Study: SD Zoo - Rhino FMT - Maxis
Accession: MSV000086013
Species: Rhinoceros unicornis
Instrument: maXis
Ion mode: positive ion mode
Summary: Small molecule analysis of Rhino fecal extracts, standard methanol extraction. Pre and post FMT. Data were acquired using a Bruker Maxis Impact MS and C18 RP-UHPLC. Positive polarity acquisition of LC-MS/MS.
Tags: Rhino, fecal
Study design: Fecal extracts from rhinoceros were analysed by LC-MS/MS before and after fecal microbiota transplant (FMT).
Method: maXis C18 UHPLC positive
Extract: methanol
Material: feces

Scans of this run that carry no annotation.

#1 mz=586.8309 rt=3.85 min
89.0615 / 100
133.0867 / 89
137.0600 / 46
558.0229 / 41
177.1123 / 37
87.0454 / 24
111.0469 / 24
305.1569 / 23
437.2412 / 22
199.0937 / 21
287.1335 / 19
155.0658 / 17
395.0974 / 17
243.1277 / 17
277.0833 / 17
99.0434 / 16
110.0722 / 16
261.1299 / 16
167.0762 / 16
564.2883 / 16
263.1042 / 16
279.1282 / 15
233.0587 / 15
317.1322 / 15
151.1106 / 15
181.0806 / 14
261.1577 / 14
515.1151 / 14

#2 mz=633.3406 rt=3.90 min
633.3374 / 100
630.3277 / 18
630.8300 / 14
631.3318 / 7
133.0864 / 5
89.0606 / 5
333.0623 / 4
631.8328 / 4
305.1566 / 3
344.1687 / 3
343.1651 / 3
608.3194 / 2
437.2323 / 2
287.1358 / 2
261.1271 / 2
177.1116 / 2
393.2076 / 1
481.2635 / 1
321.1447 / 1
311.0820 / 1
323.1496 / 1
469.2554 / 1
349.1876 / 1
137.0616 / 1
533.1094 / 1
87.0417 / 1
394.2153 / 1
395.2059 / 1

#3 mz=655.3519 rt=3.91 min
655.3514 / 100
652.3409 / 18
333.0658 / 16
652.8432 / 15
133.0853 / 10
311.0789 / 9
653.3493 / 7
481.2664 / 5
345.1393 / 4
89.0616 / 4
393.2115 / 4
209.0800 / 4
334.0652 / 4
463.2557 / 4
123.0440 / 3
327.1078 / 3
630.3423 / 3
437.2318 / 3
329.1068 / 3
342.1559 / 3
431.0992 / 3
349.1844 / 3
479.5556 / 3
343.1605 / 3
385.0407 / 3
339.1422 / 3
277.1007 / 3
207.0354 / 3

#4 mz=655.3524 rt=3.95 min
655.3517 / 100
652.3441 / 21
652.8428 / 11
133.0858 / 7
653.3466 / 5
177.1120 / 4
653.8496 / 2
89.0598 / 2
481.2649 / 2
437.2348 / 2
287.1483 / 2
333.0660 / 2
349.1860 / 2
393.2088 / 2
261.1310 / 1
305.1575 / 1
569.3113 / 1
87.0426 / 1
155.0706 / 1
525.2848 / 1
233.0775 / 1
144.0779 / 1
137.0580 / 1
367.1992 / 1
630.3305 / 1
205.0509 / 1
283.1765 / 1
438.2408 / 1

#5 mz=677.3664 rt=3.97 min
677.3633 / 100
674.3533 / 20
674.8588 / 11
675.3573 / 6
133.0866 / 5
89.0608 / 4
437.2385 / 3
367.2071 / 2
675.8588 / 2
261.1320 / 2
177.1116 / 2
393.2145 / 2
333.0614 / 2
525.2878 / 1
652.3555 / 1
369.2268 / 1
87.0432 / 1
481.2648 / 1
175.0947 / 1
305.1569 / 1
331.1736 / 1
652.8381 / 1
349.1817 / 1
277.0925 / 1
111.0445 / 1
375.1973 / 1
155.0744 / 1
188.1047 / 1

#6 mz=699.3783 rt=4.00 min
699.3773 / 100
696.3699 / 18
696.8711 / 12
697.3739 / 7
133.0864 / 5
393.2110 / 3
349.1819 / 2
437.2347 / 2
89.0606 / 2
697.8753 / 2
177.1133 / 2
87.0463 / 1
525.2954 / 1
261.1278 / 1
305.1557 / 1
674.3542 / 1
481.2625 / 1
199.0972 / 1
113.0593 / 1
131.0709 / 1
221.1368 / 1
343.1620 / 1
217.1021 / 1
331.1733 / 1
111.0444 / 1
367.2122 / 1
155.0672 / 1
438.2369 / 1

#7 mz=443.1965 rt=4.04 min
259.0851 / 100
277.0964 / 97
241.0756 / 47
223.0660 / 15
242.0805 / 15
302.1977 / 15
160.0970 / 13
443.2002 / 11
278.0993 / 11
136.0608 / 9
142.0882 / 8
203.0590 / 7
441.2989 / 6
177.0564 / 6
426.2460 / 6
441.2608 / 6
372.2334 / 5
123.0449 / 5
229.0825 / 5
221.0704 / 5
179.0677 / 5
260.0872 / 5
279.1021 / 5
295.1103 / 5
255.1261 / 5
107.0872 / 5
140.0685 / 5
188.0976 / 5

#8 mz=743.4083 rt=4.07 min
743.4034 / 100
740.3936 / 14
740.8964 / 12
133.0862 / 7
741.3937 / 6
89.0630 / 3
525.2872 / 2
569.3085 / 2
177.1115 / 2
305.1549 / 2
481.2548 / 2
349.1855 / 2
393.2069 / 2
261.1320 / 1
741.9009 / 1
437.2398 / 1
134.0926 / 1
144.0746 / 1
243.1223 / 1
367.2140 / 1
482.2680 / 1
563.2816 / 1
147.0436 / 1
414.1906 / 1
483.2208 / 1
738.1746 / 1
262.1367 / 1
287.0452 / 1

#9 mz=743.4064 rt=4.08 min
743.4044 / 100
133.0865 / 11
740.4000 / 10
740.9006 / 9
89.0606 / 9
741.3970 / 6
177.1127 / 4
525.2886 / 3
393.2047 / 3
569.3103 / 3
305.1592 / 2
199.1033 / 2
437.2303 / 2
437.1368 / 2
327.1572 / 1
87.0466 / 1
394.1987 / 1
283.1742 / 1
388.1540 / 1
479.1056 / 1
166.0921 / 1
481.2546 / 1
181.0788 / 1
480.1985 / 1
438.2370 / 1
157.0901 / 1
367.2117 / 1
391.1333 / 1

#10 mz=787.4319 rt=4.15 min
787.4260 / 100
133.0867 / 14
89.0604 / 13
177.1099 / 10
784.4146 / 10
437.2416 / 8
155.0690 / 5
166.0866 / 5
375.1920 / 5
225.0012 / 4

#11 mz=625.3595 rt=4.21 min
622.0289 / 100
623.0316 / 24
540.0067 / 12
477.9910 / 5
558.0170 / 4
393.9719 / 3
475.9927 / 3
541.0093 / 3
455.9898 / 2
331.9551 / 2

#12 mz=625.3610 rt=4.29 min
622.0281 / 100
623.0319 / 24
540.0053 / 12
477.9908 / 5
558.0181 / 5
475.9944 / 3
393.9710 / 2
541.0090 / 2
455.9901 / 2
331.9551 / 2

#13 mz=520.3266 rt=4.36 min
520.3259 / 100
402.2607 / 10
384.2570 / 6
420.2679 / 5
477.1185 / 4
385.2570 / 4
355.0835 / 3
325.0719 / 3
365.0633 / 3
193.0835 / 2
187.1501 / 2
445.1981 / 2
199.1131 / 2
503.3254 / 2
346.1552 / 2

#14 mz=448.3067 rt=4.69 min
448.3061 / 100
152.0568 / 12
136.0635 / 9
289.1566 / 7
123.0804 / 6
137.0469 / 6
432.1957 / 5
288.1508 / 5
446.2791 / 5
387.2700 / 4
162.0522 / 4
325.1271 / 4
189.1225 / 3
429.2763 / 3
261.1092 / 3
445.2878 / 3
287.1142 / 3
229.1326 / 3
323.1073 / 3
243.1462 / 3
110.0347 / 3

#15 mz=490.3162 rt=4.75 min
490.3139 / 100
135.0812 / 35
209.1161 / 24
325.2102 / 19
342.2389 / 16
137.0625 / 14
386.2777 / 10
488.3028 / 10
112.0855 / 10
123.0446 / 10
293.1450 / 10
193.0823 / 9
109.0646 / 7
488.2470 / 7
121.1016 / 6
139.0725 / 6
387.2802 / 6
109.1050 / 6
123.0831 / 6
195.0947 / 6
436.3422 / 6
123.0184 / 6
456.2556 / 6
145.1002 / 6
124.0759 / 5
470.2624 / 5

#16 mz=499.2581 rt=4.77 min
305.1278 / 100
287.1169 / 62
269.1058 / 34
306.1305 / 13
499.2572 / 13
323.1378 / 9
288.1221 / 7
251.0966 / 6
270.1087 / 4
257.1058 / 4
307.1310 / 3
237.1120 / 3
231.0872 / 3
331.0793 / 3
271.1115 / 2

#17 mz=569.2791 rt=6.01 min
569.2745 / 100
567.2504 / 12
181.0864 / 8
123.0408 / 8
509.2517 / 7
453.2059 / 7
139.0056 / 6
541.2864 / 6
539.2658 / 5
121.0651 / 5
237.1052 / 5
161.1332 / 5
311.1415 / 5
165.0513 / 5
273.0913 / 5
223.1345 / 4
245.0679 / 4

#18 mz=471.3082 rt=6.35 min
299.2588 / 100
409.1928 / 42
300.2615 / 37
391.1824 / 31
423.1768 / 22
427.2050 / 20
405.1619 / 17
155.0116 / 16
95.0861 / 14
109.1004 / 13
313.2068 / 11
331.2183 / 10
187.1499 / 10
301.2630 / 9
97.0654 / 9
137.0570 / 9
159.1167 / 8
173.1308 / 8
209.0768 / 8
175.1105 / 7
93.0716 / 7
352.1449 / 7
189.1656 / 6
123.0397 / 6
121.1033 / 6
231.1379 / 6
201.1650 / 6
177.1288 / 6

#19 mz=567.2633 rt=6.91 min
565.2446 / 100
567.2599 / 57
539.2693 / 4
237.1067 / 4
524.2712 / 4
537.2452 / 4
123.0408 / 3
506.2398 / 3
367.1839 / 3
423.2581 / 3
449.2362 / 2
295.1517 / 2
197.0828 / 2
139.0781 / 2
523.2737 / 2
565.1215 / 2

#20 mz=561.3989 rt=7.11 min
561.3972 / 100
123.0395 / 5
193.0875 / 3
195.0983 / 3
225.0777 / 3
119.0887 / 2
305.1824 / 2

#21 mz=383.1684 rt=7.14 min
123.0439 / 100
237.1099 / 60
183.0652 / 54
373.2253 / 51
253.1034 / 46
153.1227 / 44
123.0787 / 43
215.1797 / 33
255.1194 / 32
355.2174 / 31
181.0807 / 29
139.0736 / 28

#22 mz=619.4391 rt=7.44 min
619.4407 / 100
540.0068 / 77
477.9883 / 31
558.0164 / 23
475.9955 / 21
393.9707 / 16
413.9785 / 14
455.9873 / 14
415.9776 / 12
541.0106 / 9
351.9618 / 6
331.9540 / 6
333.9492 / 6
289.9424 / 5
457.9857 / 4
269.9396 / 3
329.9582 / 3
125.9922 / 3
353.9526 / 3
274.9362 / 3
416.9574 / 3
204.9743 / 3
494.0059 / 3
559.0187 / 3
269.9990 / 3
191.9606 / 2
206.9706 / 2
373.9671 / 2

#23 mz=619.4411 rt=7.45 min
619.4393 / 100
540.0064 / 99
477.9930 / 40
558.0139 / 30
475.9952 / 21
393.9705 / 21
455.9892 / 20
415.9748 / 13
413.9774 / 13
351.9641 / 10
289.9430 / 10
331.9535 / 10
541.0125 / 8
290.9277 / 6
352.9391 / 6
353.9568 / 5
457.9792 / 5
291.9403 / 5
274.9319 / 4
287.9478 / 4
373.9685 / 4
395.9681 / 4
391.9769 / 4
329.9585 / 3
333.9483 / 3
478.9968 / 3
125.9912 / 3
334.9366 / 3

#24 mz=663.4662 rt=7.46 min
663.4662 / 100
137.0560 / 7
367.1749 / 6
123.0395 / 5
197.0784 / 5
321.1721 / 4
169.0873 / 4
381.1872 / 4

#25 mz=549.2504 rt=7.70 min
549.2504 / 100
521.2547 / 37
522.2689 / 9
478.2269 / 9
523.2751 / 7
197.0789 / 6
433.2018 / 6
493.2625 / 6
494.2643 / 5
447.2183 / 5
193.0829 / 4
547.3898 / 4
181.0884 / 4
422.2410 / 4
237.1173 / 4
506.2260 / 4
124.0865 / 3
479.2420 / 3
123.0417 / 3
251.0905 / 3
335.1828 / 3
293.1395 / 3
325.1746 / 3
239.0941 / 3
485.3013 / 3
448.2233 / 3

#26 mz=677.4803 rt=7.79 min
677.4782 / 100
389.2375 / 7
343.1779 / 7
209.0806 / 7
369.1862 / 7
137.0597 / 6
295.1480 / 6
675.4313 / 6
181.0828 / 6
371.0931 / 6
195.1032 / 6
323.1495 / 5
675.4824 / 5

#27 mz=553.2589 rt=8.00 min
553.2556 / 100
251.1225 / 11
551.2664 / 11
123.0400 / 10
295.1550 / 9
419.1840 / 9
179.0685 / 6
237.1115 / 5
223.0876 / 5
551.3437 / 5
137.0576 / 5
293.1388 / 5
163.0732 / 5
209.0810 / 5
181.0818 / 5
123.0807 / 4
235.1324 / 4
311.1406 / 4
550.6284 / 4
109.0640 / 3
193.0824 / 3
319.2176 / 3

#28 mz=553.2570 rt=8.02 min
553.2584 / 100
551.2649 / 14
237.1111 / 12
123.0418 / 11
181.0838 / 8
193.0831 / 7
295.1555 / 6
209.0810 / 6
425.2214 / 6
293.1356 / 5
523.2725 / 5
191.0677 / 5
223.0947 / 5
269.1376 / 4
283.1182 / 4
271.1122 / 4
195.1011 / 4
169.0843 / 4
235.0974 / 4
183.0668 / 4
251.1298 / 4
351.2147 / 4
551.3597 / 4
307.1512 / 4
550.6246 / 4
121.1023 / 4
349.1609 / 4
197.0804 / 4

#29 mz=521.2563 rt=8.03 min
521.2553 / 100
519.2609 / 19
493.2651 / 10
123.0442 / 6
277.1424 / 5
462.2455 / 5
237.1069 / 4
293.1377 / 4
311.1484 / 4
151.1125 / 4
335.1348 / 4
99.0465 / 3
449.2760 / 3

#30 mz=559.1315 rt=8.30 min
559.1310 / 100
123.0418 / 13
181.0847 / 9
301.2124 / 9
237.1128 / 7
209.0778 / 6
311.1478 / 6
179.0692 / 6
197.0762 / 5
357.0655 / 5
309.1680 / 5
223.0966 / 5
557.2886 / 5
139.0755 / 4
295.1501 / 4
255.1198 / 4
211.0990 / 4
137.0572 / 3
121.0612 / 3
293.1752 / 3
235.1289 / 3
195.1004 / 3
556.3595 / 3
309.1305 / 3
351.1818 / 2
369.1812 / 2
224.0962 / 2
267.1273 / 2
